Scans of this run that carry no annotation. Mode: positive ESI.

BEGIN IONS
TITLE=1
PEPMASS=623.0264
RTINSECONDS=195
102.0338 40
127.0843 49
128.9826 46
157.0664 44
159.0833 52
184.1025 45
214.1271 64
250.1269 50
258.1437 43
268.1651 46
285.9433 41
296.1536 47
315.1642 46
353.9601 47
377.9241 51
383.2250 66
394.9086 57
443.1089 46
477.9875 44
480.8521 52
482.3134 43
494.9059 45
533.5237 57
538.0051 42
540.0153 100
546.9310 43
558.0143 77
623.0258 58
END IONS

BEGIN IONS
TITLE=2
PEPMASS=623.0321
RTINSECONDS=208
150.0637 28
152.0548 31
155.0872 32
157.0962 33
183.1434 28
245.9911 26
254.1573 30
282.1074 29
299.1713 28
327.2054 29
327.9742 37
333.9554 30
350.1333 27
353.9561 28
393.9975 29
415.9755 57
440.8603 31
455.3217 28
465.1080 28
469.4478 33
477.9944 67
540.0084 49
541.0197 27
558.0170 72
596.3160 28
598.6920 30
621.4027 29
623.0259 100
END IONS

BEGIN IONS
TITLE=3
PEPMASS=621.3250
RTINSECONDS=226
84.0488 38
120.0626 26
120.0791 33
140.0885 30
145.0847 30
173.0483 32
180.1004 27
208.9607 27
226.9847 28
240.1355 49
287.1478 32
293.1305 33
309.9490 28
317.9403 32
322.2149 25
348.1538 32
375.2430 30
387.2125 30
399.2243 29
405.2152 45
445.0565 29
452.2181 27
455.9935 27
471.2283 26
477.0933 31
491.2069 26
519.3271 27
540.0007 100
END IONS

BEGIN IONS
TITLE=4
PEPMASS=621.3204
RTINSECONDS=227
57.8907 64
86.0959 67
120.0343 66
120.0757 100
161.0675 91
167.9380 67
186.9780 71
190.0784 71
245.1004 80
279.0511 66
281.0003 64
289.9132 64
311.9507 68
329.1852 82
344.8498 66
351.9677 79
363.0227 67
369.2261 68
369.6808 71
406.2267 62
453.2927 62
477.9859 78
502.8754 72
505.7188 68
531.6110 76
539.9994 72
546.3966 73
550.2692 88
END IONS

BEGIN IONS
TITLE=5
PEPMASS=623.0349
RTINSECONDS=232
84.0817 30
102.0519 25
112.0486 25
120.0845 25
127.0911 29
155.0799 24
170.1270 24
211.1041 26
272.9420 27
278.1421 23
290.9228 23
301.9976 26
310.9265 23
343.1687 23
353.9647 23
359.1965 23
368.9207 25
369.0506 27
407.0366 24
415.0886 22
429.2439 23
435.0454 26
475.9843 33
477.9755 24
519.2046 23
529.1849 26
540.0162 50
623.0299 100
END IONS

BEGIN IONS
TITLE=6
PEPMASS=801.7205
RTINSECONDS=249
134.9975 30
184.1430 26
211.1416 25
217.1178 100
218.1154 28
282.1611 24
326.1649 29
374.1160 26
431.0949 24
439.2533 45
485.2560 25
505.9022 28
510.3441 24
521.3854 25
538.3107 41
557.0700 33
563.8511 31
579.7932 30
595.9332 27
624.3551 26
630.9884 30
645.0264 26
685.4106 32
715.7825 27
736.8135 35
760.5590 29
762.9016 33
795.3467 27
END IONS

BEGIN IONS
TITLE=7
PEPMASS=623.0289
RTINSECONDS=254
135.0065 40
169.0835 25
173.0561 33
185.0016 34
204.9657 29
234.9200 32
250.9825 29
288.0444 29
292.9794 26
331.9532 27
333.9917 29
334.9478 34
341.2465 31
342.2006 36
409.1683 31
410.0896 32
416.4865 25
420.1821 31
432.4616 36
455.9963 36
462.3727 25
475.9951 29
522.0068 29
539.9974 44
540.0445 26
545.5322 37
576.8575 36
623.0302 100
END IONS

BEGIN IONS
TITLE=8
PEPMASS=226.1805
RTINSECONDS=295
61.9853 9
102.0332 20
107.0515 10
113.9631 9
120.0453 10
125.0367 9
126.0289 7
129.0424 6
130.0391 8
140.9511 7
146.0587 10
152.0513 32
153.0413 23
153.0764 7
154.0455 8
155.0527 7
160.8961 7
160.9264 6
170.0557 10
171.0553 7
173.0511 8
178.9580 10
179.0607 100
180.0607 34
183.0254 8
184.0703 16
207.0455 7
208.0596 7
END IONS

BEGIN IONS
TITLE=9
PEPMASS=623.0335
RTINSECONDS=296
133.0851 33
151.9399 36
213.0930 35
225.0754 34
239.1282 28
274.2046 28
311.9544 28
317.1366 28
323.0900 35
339.2804 26
348.8370 37
353.9455 28
373.9816 28
374.9548 29
389.1197 28
403.9386 31
415.9477 26
447.9342 35
448.1740 30
466.3742 53
466.9281 35
477.9898 60
478.9857 40
499.0584 37
522.5982 28
528.2252 38
540.0069 100
615.0330 30
END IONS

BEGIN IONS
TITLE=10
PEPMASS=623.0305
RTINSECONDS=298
107.9666 56
158.9630 63
160.0601 59
244.9263 62
251.1182 62
254.2052 100
258.1246 63
274.9291 56
289.9404 56
331.9608 86
343.9093 56
351.1909 66
380.9987 70
382.1869 66
391.9733 59
402.2623 66
413.9716 63
415.9733 57
456.9907 58
473.1163 61
476.9938 84
477.9848 77
478.9799 67
534.6081 57
540.0151 71
541.0341 92
560.9473 57
577.3834 73
END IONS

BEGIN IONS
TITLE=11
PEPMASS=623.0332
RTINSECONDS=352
147.0835 46
247.1021 35
271.0763 43
287.9431 58
303.1658 41
308.1841 40
319.1321 54
321.2072 37
336.9624 42
342.0240 40
351.1643 34
354.9328 35
355.1425 51
365.1995 35
378.8246 62
385.1727 35
393.9647 42
423.1248 35
425.0938 40
466.8027 39
466.8542 42
472.9254 35
475.6873 38
476.9888 43
498.0722 38
530.9094 41
540.0079 100
558.0133 36
END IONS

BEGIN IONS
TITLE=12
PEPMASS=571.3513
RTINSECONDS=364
157.0813 7
164.9248 9
185.1125 7
265.1786 6
286.1818 100
286.2416 8
287.1857 18
288.1928 5
288.2367 7
289.8927 5
291.0344 7
291.1124 7
291.1802 8
293.1747 6
308.1494 10
313.0468 7
321.1488 6
341.9543 8
343.1868 8
373.1781 7
405.0254 8
420.8547 7
475.1327 8
486.8682 5
504.0747 8
524.3757 8
546.9028 6
552.0421 5
END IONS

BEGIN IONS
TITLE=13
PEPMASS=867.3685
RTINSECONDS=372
99.0481 6
207.9964 9
241.0283 6
271.1877 7
277.1681 6
300.2830 8
301.1689 7
392.8807 7
397.2068 7
451.0818 9
453.1652 100
454.1740 16
455.1699 7
456.1621 9
494.2382 12
509.6195 7
539.3798 6
567.8983 7
603.5316 11
604.5282 8
605.5538 8
609.0574 6
640.8679 9
653.1592 7
662.4224 7
723.8188 7
773.2634 8
776.9878 9
END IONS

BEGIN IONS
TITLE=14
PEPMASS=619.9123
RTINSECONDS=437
124.0837 58
133.0859 65
144.0754 61
177.1049 58
177.1382 49
210.1115 53
213.2204 55
249.1719 49
261.7071 53
275.1728 53
283.0095 100
284.1443 56
294.2000 53
294.7253 53
319.2174 73
337.2305 58
342.2414 56
345.2298 57
353.3431 57
358.2134 50
365.1402 51
365.9825 58
372.1343 64
380.9749 50
419.2495 56
458.0020 69
576.1511 56
606.0537 61
END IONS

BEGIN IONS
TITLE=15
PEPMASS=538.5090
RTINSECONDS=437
82.0633 16
108.0884 13
133.0826 12
147.0812 12
173.0351 13
184.0744 15
203.0635 14
207.2229 15
239.1986 15
242.2796 14
248.1250 14
252.2581 17
259.1441 14
264.2687 100
282.2777 24
283.2849 28
286.3062 15
293.1930 14
304.0723 13
315.1992 13
317.9650 14
327.2223 16
359.2450 12
371.1533 12
393.0815 13
439.2007 15
452.3955 15
457.2621 12
END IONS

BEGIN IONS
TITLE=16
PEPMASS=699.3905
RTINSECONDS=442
84.0816 9
127.0350 8
169.0707 10
177.1145 10
179.1014 11
184.0731 23
227.2064 12
275.1630 9
309.2811 12
315.1033 25
316.1212 10
355.0679 9
357.1873 9
377.2519 9
405.3817 8
407.2790 23
408.2786 24
447.2356 9
499.3155 9
503.2468 20
504.2423 11
544.8271 12
553.3409 23
553.7531 9
554.3346 10
600.3958 9
605.5355 8
699.3939 100
END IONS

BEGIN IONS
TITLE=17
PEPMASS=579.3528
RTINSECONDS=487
81.0653 11
97.0993 10
142.9761 12
149.0866 11
153.1280 12
178.0470 13
179.0830 12
184.0756 12
202.1640 11
215.1056 12
227.1167 12
258.0512 12
266.1768 10
274.1025 13
279.1973 10
286.2763 10
313.8953 10
321.2775 15
322.0796 11
331.2080 10
342.9810 10
343.2203 11
351.1797 10
384.1129 13
419.2664 10
576.3618 11
576.4110 12
579.3472 100
END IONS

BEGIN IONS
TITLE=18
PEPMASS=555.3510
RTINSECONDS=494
88.0370 19
184.0727 23
187.0571 24
211.1378 22
215.1904 11
239.1614 18
256.9543 11
258.1100 14
271.3290 12
273.0015 12
273.1822 11
301.1365 15
311.1582 12
314.1669 14
333.2010 12
357.1885 34
358.1932 15
369.3323 26
370.4155 17
370.9857 13
371.3437 13
382.3299 19
385.2192 13
409.2898 50
410.2982 14
411.2984 13
412.3075 11
555.3481 100
END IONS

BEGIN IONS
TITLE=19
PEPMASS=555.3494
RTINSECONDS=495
86.0950 6
98.9846 12
107.0474 7
155.0073 11
169.0453 13
179.1868 8
184.0718 9
185.0755 7
187.0517 6
211.1318 49
229.1644 7
239.1627 23
257.1804 7
259.1125 6
277.1420 7
277.2193 7
357.1922 28
358.1907 10
359.1854 7
369.3337 23
385.2172 16
386.2236 8
409.2910 47
410.2935 7
426.1691 7
472.2263 7
553.3749 7
555.3512 100
END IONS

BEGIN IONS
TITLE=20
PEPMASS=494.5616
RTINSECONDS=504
97.1032 12
123.1136 12
124.0876 13
125.0000 11
137.1306 15
142.0434 11
145.1040 10
164.9223 10
181.0835 12
184.0701 12
195.1238 14
199.0529 11
201.0322 10
229.0830 12
247.9405 11
265.1400 12
271.3221 17
282.3113 11
288.1998 11
312.0068 12
317.0833 11
324.0338 15
339.2509 12
341.1794 11
362.2959 11
391.7982 12
449.2979 12
494.5668 100
END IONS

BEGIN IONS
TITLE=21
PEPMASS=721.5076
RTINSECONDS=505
133.0924 14
164.9353 12
184.0707 46
187.0761 14
197.1814 13
199.1670 12
218.1074 14
225.0159 14
245.0012 14
253.1733 12
264.1638 16
264.2704 17
283.2711 13
286.2968 15
320.1529 12
342.0175 19
347.2390 14
359.2609 14
369.2915 12
370.1783 15
378.2686 13
391.2677 18
395.3320 24
429.2690 20
577.5124 21
578.5185 27
579.5354 20
721.5124 100
END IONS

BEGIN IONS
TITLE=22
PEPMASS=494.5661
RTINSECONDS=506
85.1055 10
96.0932 15
140.0605 9
171.0435 9
177.1703 9
184.0757 11
191.1049 11
200.0527 11
219.1006 9
225.8604 10
263.2630 9
270.3181 10
271.0801 9
271.3125 9
291.0484 11
293.2228 11
299.2062 10
333.1645 10
335.2430 10
343.1873 11
363.3223 10
413.3169 10
414.3116 11
441.8047 12
446.3034 11
479.8070 10
491.3574 10
494.5636 100
END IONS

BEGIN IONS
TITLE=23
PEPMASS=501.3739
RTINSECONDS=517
99.0442 8
149.0575 11
179.0005 9
184.0675 9
199.0810 12
214.0893 8
215.8934 9
221.1176 8
234.0041 11
261.1000 9
264.2766 10
267.8138 9
270.2689 9
281.1303 8
284.2317 10
300.9449 10
307.2292 8
320.2343 8
328.2194 9
350.2825 10
363.2463 9
424.2097 8
447.3157 8
450.1158 10
461.8861 14
498.4145 9
499.2221 9
501.3722 100
END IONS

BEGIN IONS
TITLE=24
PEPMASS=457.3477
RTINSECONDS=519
89.0544 6
115.9643 6
133.0988 7
150.1345 7
166.0577 7
166.9965 6
168.0359 6
174.1457 11
175.1282 5
177.1648 6
179.0775 7
184.0711 9
187.1411 6
201.0434 6
215.1347 6
215.1813 6
216.1826 6
217.1013 6
260.1436 6
344.2115 6
351.2318 6
353.3621 7
356.1251 6
369.3445 6
402.2861 5
455.2160 7
455.4875 6
457.3504 100
END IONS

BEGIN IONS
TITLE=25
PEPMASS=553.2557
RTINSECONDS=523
88.0760 9
90.9742 8
135.1153 8
138.0540 9
152.0927 12
185.0072 9
231.1305 8
250.1993 9
270.2461 10
285.1038 8
288.1932 8
298.3368 8
310.2714 9
315.1256 7
318.2845 11
323.1507 9
325.2624 7
331.2985 9
333.1644 8
333.1934 10
381.1889 8
385.1811 8
415.3074 10
419.1846 9
536.1489 8
550.6311 14
551.6226 11
553.2581 100
END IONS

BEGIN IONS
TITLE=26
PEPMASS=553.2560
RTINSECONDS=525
113.0566 12
119.9582 13
185.1181 12
192.9393 12
193.1216 12
200.1455 15
209.0155 12
213.1481 15
265.2632 13
273.0275 13
295.1831 16
296.1333 14
314.3146 16
315.2915 13
321.2953 15
327.2012 19
337.0178 12
337.1163 13
363.2919 14
379.0729 16
382.2375 15
399.4607 14
419.1850 14
424.1689 18
453.2464 12
532.2668 15
550.6220 20
553.2560 100
END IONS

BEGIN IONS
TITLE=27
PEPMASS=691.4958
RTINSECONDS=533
184.0718 28
185.0767 5
191.1490 5
197.9582 5
205.1997 6
255.2746 7
284.9665 6
295.1766 6
299.1102 6
347.2501 6
350.2644 9
350.3103 6
366.1393 6
368.0245 5
372.2503 8
373.2711 5
375.3055 8
377.0095 6
392.3049 6
393.2268 5
418.1686 6
439.2518 5
550.3774 5
551.5251 6
642.3646 6
688.6783 5
689.5089 7
691.4965 100
END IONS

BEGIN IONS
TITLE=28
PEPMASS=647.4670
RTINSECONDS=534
125.0980 7
149.1426 7
202.0314 8
215.0126 7
247.0341 7
250.0330 6
252.2759 7
264.2693 10
279.1844 7
281.0941 6
320.2561 11
327.1404 8
363.2998 7
365.0372 8
365.1283 7
365.2385 6
367.1404 7
369.2262 6
377.2681 7
380.3554 7
387.2285 6
389.2965 6
423.2773 6
462.6902 8
480.0251 7
560.6374 7
592.6147 6
647.4694 100
END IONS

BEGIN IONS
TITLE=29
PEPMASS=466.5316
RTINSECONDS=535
101.0704 96
114.9670 86
128.9806 79
136.0320 67
156.0048 63
183.9869 86
184.0705 90
186.1692 66
191.1051 89
199.0000 73
207.1749 100
214.1209 79
221.2244 66
233.1387 91
248.2008 81
265.1631 71
268.0387 97
268.1461 94
268.2568 74
282.1281 86
301.1592 93
327.1548 90
329.1253 90
361.3060 71
399.2823 69
405.3585 76
419.2994 86
450.8801 80
END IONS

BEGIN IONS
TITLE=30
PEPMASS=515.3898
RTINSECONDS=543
96.0853 11
103.0785 9
107.0658 11
142.9545 9
155.0253 10
157.9445 8
172.1161 11
202.0395 9
234.1439 9
237.1464 8
239.0973 11
251.0897 9
257.2502 8
260.1788 9
275.2560 9
301.1241 10
311.1155 9
337.0941 10
343.2090 9
368.3213 8
399.3014 8
433.1731 12
466.3351 10
472.1998 8
477.3062 8
489.3761 11
493.5668 8
515.3910 100
END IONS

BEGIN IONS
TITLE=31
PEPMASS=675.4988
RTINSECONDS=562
105.1147 16
123.0783 16
133.0873 14
135.1175 13
168.0436 14
178.1132 13
185.1504 12
246.0037 13
255.0487 14
255.1281 15
265.2824 15
283.2840 16
301.1425 15
317.7313 13
334.2616 13
347.2958 15
374.3119 19
378.3028 14
379.2506 15
387.1534 13
403.2913 13
411.3122 14
419.3027 13
443.2092 15
449.3231 15
453.9826 14
483.3048 16
675.5001 100
END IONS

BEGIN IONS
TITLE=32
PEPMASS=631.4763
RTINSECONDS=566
85.1056 12
109.1077 14
118.0911 9
126.0513 12
153.0642 8
171.0930 8
178.0445 10
190.1252 10
209.0817 11
218.9213 8
227.1199 10
235.1277 10
242.0234 9
262.2417 11
264.2726 11
282.2816 10
321.1708 9
333.2372 8
334.0796 10
336.2667 12
339.1158 12
347.2908 11
348.2879 9
361.3096 9
380.2622 10
486.2203 9
499.3518 9
631.4756 100
END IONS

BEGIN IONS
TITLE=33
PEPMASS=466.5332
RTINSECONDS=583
81.0652 8
82.0688 7
97.0483 10
125.0755 9
129.1248 7
140.0768 8
147.1222 8
162.9093 7
163.1453 10
184.0755 14
191.0250 8
191.1157 10
191.1514 11
215.1055 9
219.1806 8
225.2123 9
242.2890 10
243.1902 9
255.2360 8
301.1344 9
307.8809 9
328.0896 8
335.1044 7
393.2670 9
405.2096 7
421.2301 7
461.0660 7
466.5343 100
END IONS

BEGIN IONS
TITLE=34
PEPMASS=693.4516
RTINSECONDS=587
135.1107 11
137.1353 13
153.0936 11
170.0985 12
171.0964 12
227.1317 20
227.2051 11
240.2453 13
248.2412 12
288.1899 23
311.2526 12
321.2376 12
335.2575 11
349.2306 21
354.2971 12
377.2948 12
378.2568 12
415.2305 16
444.2941 11
481.0486 12
505.3461 36
547.4336 12
549.4906 24
550.4886 12
551.6040 13
690.4928 13
691.4954 19
693.4521 100
END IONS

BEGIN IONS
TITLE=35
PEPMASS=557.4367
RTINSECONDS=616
83.0639 13
97.1012 14
118.0800 12
123.0496 13
124.0881 18
136.0270 13
139.1091 12
165.1120 14
166.1190 14
179.1066 15
194.0921 12
223.2299 12
237.1616 15
274.1976 13
282.3144 13
291.1496 18
292.2088 13
335.1915 16
361.2030 12
422.2299 16
430.3642 12
431.3792 14
498.2542 13
501.4050 12
514.3574 13
555.4292 22
555.7331 12
557.4326 100
END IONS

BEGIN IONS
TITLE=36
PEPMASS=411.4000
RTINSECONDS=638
95.0836 9
113.0673 11
133.0807 8
149.1329 8
153.1184 9
165.1627 8
174.9891 8
182.0588 8
210.2196 42
210.2533 9
211.2258 36
212.2207 8
228.2326 100
229.2334 28
250.2625 9
251.0493 10
264.2576 9
268.1624 8
277.2548 11
296.3013 8
303.2463 9
305.1983 8
315.2989 8
369.1695 8
376.2573 9
391.3898 8
409.1935 9
409.2378 10
END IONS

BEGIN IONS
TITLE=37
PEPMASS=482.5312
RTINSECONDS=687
97.1031 11
116.0541 13
120.9944 14
123.1091 10
129.0502 15
135.1151 13
137.1351 12
141.1445 11
167.0760 11
204.0874 13
205.1138 13
206.8683 13
217.1099 11
231.1060 13
254.2770 23
254.3159 12
258.2782 16
260.1659 11
287.1543 10
313.1523 10
339.3275 10
349.2524 10
397.1512 10
411.2256 14
422.3934 11
464.5359 18
480.5481 22
482.5278 100
END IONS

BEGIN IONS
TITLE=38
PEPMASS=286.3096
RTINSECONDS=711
68.9815 11
105.0739 11
109.0993 14
123.0519 12
124.0839 10
130.0615 11
132.0825 11
133.0506 10
144.0364 13
146.0612 25
147.0669 19
148.0882 12
156.0467 10
174.0528 15
175.0623 100
175.1097 11
184.0755 11
185.0612 10
186.0535 75
188.0692 37
189.0890 10
189.1095 10
200.1122 12
202.0890 22
215.8875 14
241.1579 10
243.2150 14
284.3272 25
END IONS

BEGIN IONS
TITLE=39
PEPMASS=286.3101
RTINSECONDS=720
98.0813 11
118.0675 15
124.0873 20
130.0610 15
131.0841 12
132.0462 13
132.0828 11
136.0066 14
146.0594 25
147.0655 40
148.0837 15
150.1056 11
159.1563 14
161.0578 14
161.0956 11
175.0631 100
176.0665 39
186.0546 68
187.0560 13
188.0736 49
189.0789 11
199.1291 15
202.0909 18
215.1468 12
244.1233 12
247.1342 13
264.7879 14
283.9240 11
END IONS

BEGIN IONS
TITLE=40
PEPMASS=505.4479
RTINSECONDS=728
82.9880 80
88.0761 87
90.9762 69
140.1194 82
168.1108 69
187.0651 69
189.0851 83
197.0725 83
207.1232 73
227.1199 87
235.0119 86
256.2918 66
288.9024 68
291.2621 79
301.2142 69
315.1858 97
335.2541 69
343.6773 94
365.0750 68
367.0335 75
371.1710 68
394.2655 70
428.7872 75
456.2859 90
461.3099 69
490.4855 84
503.3659 100
503.3812 100
END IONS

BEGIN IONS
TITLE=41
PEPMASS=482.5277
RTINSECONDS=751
106.0605 9
114.0650 10
126.1272 9
144.0787 11
149.0382 13
159.1185 9
165.1243 8
167.1380 8
168.1082 8
203.0214 10
220.1789 10
226.2442 8
230.2460 9
236.1591 8
239.1499 9
242.2801 10
247.2183 9
254.2762 21
254.3020 14
255.2840 18
282.3119 8
289.1424 9
303.2738 9
313.2197 9
399.0875 9
480.4474 9
480.5493 10
482.5269 100
END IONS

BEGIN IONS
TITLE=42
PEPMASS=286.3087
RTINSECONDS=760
77.9425 15
106.0707 14
123.0938 16
123.1159 13
124.0870 33
124.1080 16
134.0752 15
142.0672 14
143.0901 14
147.0700 19
148.0870 23
160.0626 14
169.0941 14
171.1214 14
172.0745 15
175.0616 100
176.0695 36
186.0554 81
187.0595 23
188.0724 25
189.0836 20
200.0681 19
202.0847 21
215.0969 15
226.1416 16
228.7823 18
230.1041 14
284.2385 13
END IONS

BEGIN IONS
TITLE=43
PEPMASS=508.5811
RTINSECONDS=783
111.0704 7
111.0934 6
206.7688 6
221.1830 6
230.9767 6
235.0029 6
254.2813 6
258.2835 6
268.2946 6
269.1268 6
282.3166 10
285.9674 6
286.3087 11
287.1774 6
302.1535 6
317.1653 6
327.2137 6
348.3289 6
368.9862 6
373.1982 6
380.4485 6
425.4517 6
461.3145 6
485.7035 7
492.5475 14
506.4486 6
506.9229 7
508.5821 100
END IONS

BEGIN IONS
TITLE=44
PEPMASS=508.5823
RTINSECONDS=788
87.0884 9
99.0939 10
123.1140 8
144.1171 10
148.9802 9
162.9935 8
172.1348 8
184.0706 10
203.0670 8
213.1166 10
231.1461 9
256.9099 12
270.0539 11
282.3221 11
286.3072 9
301.2181 11
317.1991 8
323.2014 10
372.1624 9
381.3336 8
382.2499 9
387.3540 9
400.3876 10
410.2440 8
492.5492 23
493.5594 8
494.4960 9
508.5799 100
END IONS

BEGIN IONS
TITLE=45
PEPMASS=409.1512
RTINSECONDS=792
103.9583 8
138.1053 7
144.9747 7
148.9853 9
149.9884 8
159.9872 8
165.1073 8
184.0701 8
188.0777 7
196.9906 9
206.0117 8
210.0049 8
214.0182 8
221.1827 7
227.0374 17
228.0182 24
229.0222 10
230.0211 13
231.0105 23
251.0328 13
255.0203 8
264.2643 9
267.8886 8
268.0629 100
269.0665 10
270.0604 53
309.0881 11
310.1103 8
END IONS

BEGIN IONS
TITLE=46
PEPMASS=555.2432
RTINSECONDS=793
87.0270 12
124.9355 10
133.0896 12
158.9654 14
169.0888 10
173.9123 10
212.1016 10
216.9314 10
226.9428 10
246.0567 11
268.0621 100
269.0624 26
270.0593 33
295.2375 13
302.2254 10
306.7344 15
307.0304 10
309.0120 10
309.0847 55
309.1158 11
310.0863 11
311.0876 20
322.9968 10
330.9835 10
333.0371 10
361.1843 10
552.4955 10
552.6259 10
END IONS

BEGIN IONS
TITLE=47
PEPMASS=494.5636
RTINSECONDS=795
90.9703 10
124.9954 10
140.0697 9
148.0857 12
170.1527 9
174.9281 11
184.0727 9
188.9700 14
195.0681 10
224.0146 13
231.0123 9
234.0677 9
244.0837 9
286.9692 12
305.1731 9
309.1096 13
310.3130 11
312.8217 11
316.9733 12
355.1538 11
388.8603 9
423.1454 9
434.1912 9
441.8625 10
463.2579 9
475.8305 12
480.1415 11
494.5631 100
END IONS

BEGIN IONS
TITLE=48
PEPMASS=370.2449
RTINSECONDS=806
67.0113 12
85.0962 11
87.8727 10
97.9472 11
107.0596 11
124.0863 100
125.0857 17
128.9599 11
133.9922 10
148.0863 29
165.1220 18
170.9315 10
189.1395 10
196.8964 14
201.9377 10
230.1377 13
231.1453 16
238.8575 10
239.8446 11
242.8710 10
268.2624 11
301.2033 11
307.2776 12
311.3013 13
324.3242 19
350.1584 16
360.8254 12
360.9047 10
END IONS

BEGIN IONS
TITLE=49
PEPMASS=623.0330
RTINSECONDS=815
84.0780 36
84.9570 36
103.0079 49
180.9578 35
188.9183 33
188.9456 39
190.9619 37
199.1764 32
214.9177 32
219.0858 38
222.8709 50
266.9102 38
290.9329 33
294.9065 33
296.9034 32
351.9661 32
393.9707 40
430.6988 41
433.7569 36
449.2054 36
477.9809 56
479.9940 36
482.7415 35
502.9914 34
528.4489 33
540.0024 66
541.0248 34
623.0330 100
END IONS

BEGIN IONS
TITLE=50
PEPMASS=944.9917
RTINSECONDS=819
186.8939 48
220.9050 51
223.9406 55
230.8798 62
239.9281 84
240.8743 52
241.0039 52
247.8656 65
250.9344 52
261.9005 60
262.9277 53
267.0923 48
290.9128 48
306.8984 53
308.9389 50
316.9243 52
324.0161 61
384.1286 58
402.1389 51
472.1313 50
727.4019 56
738.5577 57
798.2369 59
826.6897 62
844.5076 51
848.9092 100
917.5286 85
929.7435 51
END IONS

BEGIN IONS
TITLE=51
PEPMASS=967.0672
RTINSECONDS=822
109.0973 6
121.1301 6
143.9975 8
209.9738 6
210.9684 7
221.0260 8
230.8978 7
244.9294 6
254.8838 6
306.9088 6
308.9318 5
334.2319 7
357.9017 5
364.8241 6
379.0651 5
390.8900 6
419.4495 5
468.8628 7
771.3912 9
806.7618 6
823.8227 6
872.9846 8
881.7220 9
899.8162 11
903.4869 6
922.0132 100
922.9984 32
924.0200 12
END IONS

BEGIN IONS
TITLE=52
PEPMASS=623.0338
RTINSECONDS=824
191.9659 40
246.9494 37
287.8828 30
291.9510 33
405.0339 47
416.7345 33
429.3757 34
431.7514 30
432.4580 40
437.7611 67
490.9563 33
496.8626 31
501.4368 29
511.7626 33
511.9425 40
516.7617 31
526.4266 35
536.7474 33
536.8488 28
538.7295 29
539.9881 42
550.4560 34
555.6120 38
555.9166 30
570.1605 42
596.6226 30
602.8535 35
623.0339 100
END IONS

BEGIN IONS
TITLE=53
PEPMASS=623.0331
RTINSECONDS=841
125.9931 24
224.9768 19
227.9892 24
252.0608 25
253.0907 20
283.1736 19
290.9396 19
295.2034 32
309.9496 32
325.7858 20
329.9501 28
373.9516 21
382.8904 30
429.7339 20
441.7918 19
454.3894 20
471.9192 27
477.9921 37
480.5819 22
481.7854 23
522.3343 24
523.4070 26
540.0120 42
541.0093 40
558.0143 29
560.9989 20
619.4227 21
623.0273 100
END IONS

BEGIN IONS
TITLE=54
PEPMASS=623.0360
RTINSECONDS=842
138.1360 40
162.9580 33
171.1166 26
204.0511 26
214.9924 27
289.9512 39
293.9794 37
333.9565 28
352.0154 27
387.9059 29
394.0056 27
400.9646 35
402.7099 33
413.9753 49
415.9648 35
455.9875 29
475.9666 30
475.9999 34
477.9744 51
478.9767 34
519.6588 34
540.0042 66
558.0129 34
559.0342 40
569.1750 42
574.0367 28
620.2608 30
623.0413 100
END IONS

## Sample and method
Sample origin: Pseudomonas aeruginosa
Acquired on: maXis
Treatment: no bicarbonate (control)
Strain: PACF09
Data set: Bicarbonate and Pseudomonas 3D
